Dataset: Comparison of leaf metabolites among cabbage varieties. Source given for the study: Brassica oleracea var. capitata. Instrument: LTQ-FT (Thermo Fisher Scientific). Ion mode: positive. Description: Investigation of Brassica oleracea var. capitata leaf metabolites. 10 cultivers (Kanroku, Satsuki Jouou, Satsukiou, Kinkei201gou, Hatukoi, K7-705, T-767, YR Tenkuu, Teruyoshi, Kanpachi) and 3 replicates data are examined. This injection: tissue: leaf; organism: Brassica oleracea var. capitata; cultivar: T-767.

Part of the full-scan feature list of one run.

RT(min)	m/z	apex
32.68	726.345	7.9e3
32.71	551.852	2.0e4
32.74	811.905	1.7e4
32.74	1495.716	1.7e4
32.74	611.263	8.2e3
32.78	249.206	2.2e4
32.78	380.037	1.7e4
32.78	224.185	1.5e4
32.78	1101.764	9.5e3
32.84	381.035	2.8e4
32.84	1123.748	6.8e3
32.87	540.938	1.2e4
32.87	1104.703	1.1e4
32.97	308.000	1.6e4
32.97	143.118	1.1e4
32.97	223.628	1.1e4
33.00	381.035	2.8e4
33.03	198.185	1.1e4
33.03	540.927	8.3e3
33.06	241.074	1.2e4
33.06	195.087	1.1e4
33.10	609.234	1.1e4
33.10	611.276	8.9e3
33.10	235.185	8.0e3
33.10	811.876	6.9e3
33.13	469.348	9.0e3
33.16	540.603	1.4e4
33.19	249.206	1.9e4
33.19	843.454	1.3e4
33.19	1118.790	6.8e3
33.22	1118.763	1.3e4
33.22	223.631	1.1e4
33.25	382.029	2.2e4
33.25	811.376	2.1e4
33.29	381.035	3.1e4
33.29	309.997	1.4e4
33.29	551.330	7.7e3
33.29	727.329	6.9e3
33.32	378.017	5.7e3
33.35	1146.752	1.2e4
